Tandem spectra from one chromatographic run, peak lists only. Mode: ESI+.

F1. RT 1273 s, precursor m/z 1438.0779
95.0859:69 121.9228:61 135.1311:56 154.9598:76 161.1254:56 184.0733:122 218.0201:69 247.0604:61 265.0024:58 290.1986:72 326.1395:59 334.0556:63 372.0913:69 420.7072:62 445.0935:75 523.7554:65 577.5195:761 578.4528:65 578.5262:999 579.5246:412 664.9871:72 715.2604:66 768.4023:71 1029.1165:63 1081.1440:78 1268.1714:100

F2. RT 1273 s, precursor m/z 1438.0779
577.5496:732 578.5252:999 579.5414:514 716.8040:31 717.8947:165 718.5868:336 719.5521:502 720.5077:374 1293.1531:10

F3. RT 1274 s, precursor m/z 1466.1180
449.4263:24 578.2944:91 579.4744:119 580.6912:30 603.4209:18 604.5112:158 605.5917:90 606.6467:39 607.4552:19 706.3087:31 718.5918:509 719.4774:67 720.3470:25 732.6287:75 733.6530:84 734.5392:32 744.7725:51 745.6348:38 746.7604:230 747.6823:202 748.6649:999 749.2867:10 760.1812:18 761.6140:34 762.7111:52 777.5571:25 931.5708:16 1406.1768:11

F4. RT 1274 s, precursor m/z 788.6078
184.0137:999 185.0069:290 186.0277:123 745.2299:13 770.8253:13

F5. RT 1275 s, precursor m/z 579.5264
121.0644:74 124.0876:47 135.0156:189 136.1084:67 137.0948:111 138.0983:52 149.1064:87 150.1127:50 151.0881:114 152.1238:41 163.0454:54 164.1099:36 165.2068:87 179.1689:29 191.1518:29 221.1620:58 222.2256:45 237.2041:96 238.2566:94 239.1847:420 240.2683:336 241.2008:32 247.2581:184 248.2430:236 249.2550:29 265.2313:999 266.2374:972 267.3128:187 268.2345:46 297.2878:27 321.2578:136 322.2523:141 324.3703:25 504.4555:277 505.5015:30 522.6375:41

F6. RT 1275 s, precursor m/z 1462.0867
95.0858:53 95.8599:11 97.1015:25 109.1014:25 111.1166:22 121.1015:28 121.8808:10 123.1171:24 135.1171:18 139.0106:11 184.0724:33 196.0567:12 239.2382:20 247.2431:28 265.2528:104 275.9624:10 285.0794:11 294.3069:11 308.2977:51 323.9197:12 339.2894:38 342.9059:12 352.7041:11 385.6549:12 561.9230:11 577.5211:910 603.5366:999 709.5687:13 725.5540:11 790.9156:13 869.6968:12 976.5892:18 982.6036:18 1065.2811:17

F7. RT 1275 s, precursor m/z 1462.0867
577.5494:658 603.5363:999 716.9500:48 718.3896:492 719.0862:12 742.2784:14 743.3994:123 744.4660:609 745.1118:17

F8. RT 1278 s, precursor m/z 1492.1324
339.3722:30 478.4351:39 603.6276:247 604.7178:790 605.7170:621 606.6827:533 607.5695:183 706.6842:35 718.6666:750 719.5274:29 731.5138:49 732.7252:405 743.9020:114 744.6861:224 745.4252:259 746.3694:410 747.4225:400 748.5513:405 758.6733:41 760.6767:186 765.8136:53 766.6511:62 774.5568:999 775.8034:66 788.6808:39 809.7483:48 830.7041:31 883.5969:28 892.0142:49 901.3691:33 944.6880:68 967.5033:52 969.9259:45 1351.3679:50 1431.7882:37 1474.3005:28

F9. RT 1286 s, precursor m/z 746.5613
184.0196:60 603.6004:106 604.6258:320 605.5643:999

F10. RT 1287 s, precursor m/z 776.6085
184.0146:999 185.0198:315 186.0665:116 364.2199:39 385.4474:21 387.3505:11 390.4003:52 392.3032:65 413.2947:28 418.3541:11 505.1017:14 733.5073:26 758.6712:54

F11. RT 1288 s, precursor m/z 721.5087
184.0340:999 185.0468:191 186.0329:42 581.7117:12 607.4951:15 662.4459:24 663.5264:135 679.5078:12 703.9242:27 704.7611:48 705.6183:92

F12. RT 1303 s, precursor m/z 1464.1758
718.6749:22 720.5190:999 721.1335:28 734.5560:117 743.7748:60 744.6239:633 745.7134:19 758.0444:17 758.7516:118 902.9696:14 903.7290:41 927.5712:99 1405.0155:51

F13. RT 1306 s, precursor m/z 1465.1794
720.0243:152 720.6581:999 721.6157:410 722.6012:71 734.5721:175 735.6292:61 736.5391:11 743.6809:27 744.6622:245 745.6473:347 746.6177:759 747.5776:21 758.5802:49 759.6577:72 760.6736:124 831.7351:13 870.6473:10 902.7291:18 903.6272:66 904.5947:22 927.5735:27 928.6191:67 929.7109:63 1405.1964:12 1406.2083:50 1407.1627:55

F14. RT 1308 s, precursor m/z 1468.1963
720.5786:946 721.6179:920 722.6111:164 734.5667:135 735.6327:155 736.6805:22 746.5680:999 747.6089:990 748.5704:184 760.5944:143 761.6459:178 762.6523:30 805.8364:12 806.7029:18 831.6509:11 832.6967:10 871.6553:13 902.9263:25 903.8046:71 904.6893:96 905.6339:15 928.8926:25 929.7646:64 930.7222:78 931.7791:23 1407.3766:33 1408.1295:90 1409.1257:29

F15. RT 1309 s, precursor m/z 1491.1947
720.5644:128 721.6278:128 722.6860:17 734.6843:14 735.6487:13 744.6165:59 745.8441:155 746.6509:999 747.5988:119 748.7343:19 759.8009:22 760.6548:143 761.7314:12 770.5858:100 771.6422:99 772.7087:31 784.5889:16 785.6139:15 928.7611:30 929.6705:88 953.5907:13 1432.1278:25 1433.1052:38

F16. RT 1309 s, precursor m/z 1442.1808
719.2842:17 720.6528:999 721.6447:929 722.6202:208 734.6390:135 735.6260:151 736.6528:33 805.7860:11 806.7040:12 903.5695:90 904.6191:85 905.5863:26 1381.8894:51 1383.1926:16

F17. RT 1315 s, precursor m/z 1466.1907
718.7266:40 720.0039:167 720.6459:830 732.6749:19 734.0653:50 734.7547:101 744.6833:13 746.0370:195 746.6642:999 747.6993:29 748.6324:10 760.5786:198 844.7679:11 870.7231:17 902.8286:31 903.5839:84 928.7904:36 929.6191:88 1407.0280:76

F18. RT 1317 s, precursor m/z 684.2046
91.0576:91 147.0662:38 149.0455:307 167.0561:91 207.0330:37 209.0121:13 221.0853:333 223.0645:65 225.0438:319 239.0959:211 266.2858:12 267.0002:49 281.0522:117 285.0108:237 295.1043:19 299.0630:184 324.9872:28 339.0398:10 341.0192:562 342.9985:18 344.9774:16 355.0715:519 359.0299:999 400.9863:126 415.0377:27 418.9969:76 429.0904:236 475.0052:60 489.0573:12

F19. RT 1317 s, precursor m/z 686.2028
91.0576:150 149.0454:431 167.0561:154 221.0852:510 222.0858:132 223.0641:100 223.0832:163 225.0438:456 226.0438:133 227.0405:138 239.0958:343 240.0967:94 241.0928:121 281.0521:136 283.0494:88 285.0105:217 286.0111:94 287.0078:133 299.0629:220 300.0636:88 301.0606:136 341.0189:548 342.0196:322 343.0172:584 355.0714:594 356.0719:367 357.0693:710 359.0298:918 360.0302:523 361.0276:999 402.9846:134 420.9941:98 429.0903:293 430.0909:210 431.0888:573 477.0027:123

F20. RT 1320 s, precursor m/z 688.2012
91.0576:138 149.0455:332 150.0451:106 151.0421:217 221.0852:319 222.0857:164 223.0833:260 225.0440:240 226.0437:159 227.0407:225 239.0960:202 240.0970:112 241.0928:168 285.0116:127 287.0080:211 301.0600:165 341.0185:184 342.0191:213 343.0168:583 344.0167:242 345.0145:226 355.0713:201 356.0721:245 357.0691:657 358.0696:262 359.0302:272 359.0684:290 360.0302:377 361.0277:999 362.0281:420 363.0254:468 402.9849:110 430.0904:105 431.0886:364 432.0891:175 433.0873:346

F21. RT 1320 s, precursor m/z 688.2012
207.0292:13 209.0493:13 221.1268:30 222.0944:10 223.1592:20 267.1396:15 269.0630:25 281.0774:14 282.1906:15 283.1447:26 284.0883:20 295.1713:14 297.1619:10 341.0170:67 342.0356:60 343.0441:177 343.9972:95 345.0680:61 355.1178:43 356.0965:75 357.0878:199 358.0989:102 359.1043:84 429.1163:174 430.1699:242 431.1171:999 432.1155:566 433.0863:803 447.2016:24 449.2112:21 491.1422:10 655.2188:16 669.6172:23 670.5453:23

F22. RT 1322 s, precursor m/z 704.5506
95.0858:40 96.0890:13 97.1015:39 98.1047:12 109.1017:30 110.1050:10 111.1172:18 121.1021:31 122.1047:20 123.1171:16 135.1174:30 136.1210:16 149.1330:22 153.1281:13 184.0742:35 247.2426:16 248.2464:13 265.2535:19 266.2566:27 266.2849:60 267.2885:82 268.2923:29 313.2752:53 314.2787:81 315.2813:44 339.2912:621 340.2946:999 340.3254:12 341.2975:655 364.2632:85 365.2662:135 366.2696:73 391.2800:15 438.3039:10 686.5401:15

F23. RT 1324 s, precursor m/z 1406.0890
339.3501:210 340.2903:173 341.1842:24 364.2746:364 365.3319:347 366.4098:34 391.1801:28 393.3785:15 462.3358:19 463.2581:26 561.4727:105 562.5115:158 563.5742:72 685.8318:13 686.6401:17 701.3896:99 702.5397:687 703.6031:999 704.6178:363 924.4481:46 925.6967:295 926.8212:227 951.6615:22 955.0015:53 1255.0490:17 1369.2118:59 1370.3726:25 1387.1439:19 1388.2981:33

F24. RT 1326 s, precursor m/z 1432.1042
339.3806:281 340.3771:158 341.2783:32 364.3557:198 390.2938:632 391.3017:194 392.3340:89 393.2830:179 543.7393:48 562.3459:42 563.5243:85 566.1923:66 588.6268:137 589.6863:85 686.9879:55 702.3776:454 703.6857:553 704.6788:150 727.5036:457 728.5489:658 729.5350:999 730.5319:686 934.0767:39 949.6305:75 950.6329:282 951.2394:36 951.8506:524 952.9490:149 978.8718:24 980.9008:122 1055.0148:36 1290.2831:65 1307.8944:116 1324.7019:25 1413.0972:30 1414.2933:81

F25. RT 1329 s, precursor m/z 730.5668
95.0858:19 97.1016:14 109.1019:16 111.1175:17 121.1014:21 123.1172:14 135.1172:23 136.1210:13 184.0743:56 247.2431:14 265.2546:17 266.2580:23 267.2610:10 292.3013:45 293.3043:48 294.3082:21 310.3104:12 339.2911:663 340.2946:999 341.2976:568 390.2783:107 391.2827:154 392.2854:83 466.3228:14 712.5632:25 712.6712:10

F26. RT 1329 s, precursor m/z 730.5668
293.3618:15 339.3123:171 340.3024:238 341.3099:119 390.2953:686 391.2896:999 392.2788:518 589.5980:13 711.5040:198 712.5898:276

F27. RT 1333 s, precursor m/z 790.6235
184.0573:999 185.0643:256 186.0681:112 343.2759:17 385.3185:13 406.3488:65 498.4537:11 552.6349:18 607.8660:10 747.5901:49 772.6929:22

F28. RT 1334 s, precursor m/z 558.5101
123.1392:21 125.1614:15 148.1667:13 215.1887:38 238.8762:11 245.2394:10 258.2293:13 261.1862:10 264.3331:50 285.2544:725 313.2647:445 325.3914:12 365.3040:13 403.6710:13 409.7875:12 415.1967:17 469.3880:10 478.4340:14 498.5681:43 511.2896:10 512.4937:14 516.6026:23 522.1404:40 523.5135:999 524.3735:11 530.7185:25 539.1888:18 540.4207:247 541.5208:593 543.5442:21 546.9937:12

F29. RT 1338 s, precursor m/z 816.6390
184.0359:999 185.0370:213 186.1133:120 551.4985:14 552.6738:16 798.7555:12

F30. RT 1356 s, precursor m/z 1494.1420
95.0861:39 108.9471:11 109.1018:29 114.9282:12 121.0634:11 123.1174:21 129.0078:12 160.1571:15 167.7937:11 184.0736:87 199.8121:11 207.7623:13 224.0051:15 234.7601:15 247.2442:13 265.2531:59 266.2580:38 267.2691:39 308.2969:20 309.3000:20 331.1471:15 339.2919:26 413.2927:11 443.1347:11 462.1890:13 605.5519:758 606.4907:16 606.5561:999 607.5585:449 699.9151:14 755.0031:18 797.8085:14 950.5834:13 1039.4938:13 1202.0692:14 1412.2737:19

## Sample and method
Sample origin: Homo sapiens
Acquired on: LTQ Orbitrap Velos
Material: cells
Treatment: mock infection
Time: 24 h
Strain: HEK293T-ACE2
Project: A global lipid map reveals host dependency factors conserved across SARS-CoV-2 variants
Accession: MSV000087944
